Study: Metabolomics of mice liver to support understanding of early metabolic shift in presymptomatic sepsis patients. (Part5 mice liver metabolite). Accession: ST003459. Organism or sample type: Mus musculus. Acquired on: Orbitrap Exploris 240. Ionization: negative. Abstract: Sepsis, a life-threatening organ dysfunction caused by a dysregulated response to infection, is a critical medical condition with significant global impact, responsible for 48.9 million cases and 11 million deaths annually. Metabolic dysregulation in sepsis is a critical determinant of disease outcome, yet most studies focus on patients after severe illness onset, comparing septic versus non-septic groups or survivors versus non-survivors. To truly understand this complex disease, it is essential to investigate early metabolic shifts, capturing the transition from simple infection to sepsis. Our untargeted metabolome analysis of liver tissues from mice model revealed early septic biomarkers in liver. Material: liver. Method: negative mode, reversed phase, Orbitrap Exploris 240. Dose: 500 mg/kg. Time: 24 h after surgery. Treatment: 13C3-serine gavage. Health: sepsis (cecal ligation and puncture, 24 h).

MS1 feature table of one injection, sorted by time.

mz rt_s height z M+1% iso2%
238.858 813 3.4e4 - - -
251.938 814 4.6e4 - - -
304.915 815 4.3e4 - - -
178.904 815 3.7e4 - - -
165.894 816 3.9e4 - - -
414.851 816 3.8e4 - - -
235.827 816 3.7e4 - - -
284.878 816 3.6e4 - - -
201.867 816 5.1e4 - - -
171.947 816 4.0e4 - - -
130.984 816 3.9e4 - - -
488.778 816 3.6e4 - - -
199.887 818 3.9e4 - - -
305.870 818 4.0e4 - - -
527.808 818 4.0e4 - - -
738.767 818 4.0e4 - - -
667.704 818 3.8e4 - - -
204.018 819 4.4e4 - - -
340.203 820 4.0e4 - - -
318.798 820 3.9e4 - - -
193.839 820 3.6e4 - - -
102.934 822 8.3e4 - - -
610.810 822 4.6e4 - - -
500.784 822 4.5e4 - - -
518.831 822 4.2e4 - - -
318.872 822 3.6e4 - - -
172.831 823 3.8e4 - - -
544.818 823 3.6e4 - - -
611.717 824 4.4e4 - - -
256.867 824 4.0e4 - - -
464.803 824 3.7e4 - - -
135.895 824 3.6e4 - - -
102.934 825 8.9e4 - - -
462.878 825 5.9e4 - - -
136.984 825 5.4e4 - - -
210.867 825 4.8e4 - - -
748.723 825 4.3e4 - - -
146.884 825 3.9e4 - - -
624.708 825 3.6e4 - - -
131.944 825 3.4e4 - - -
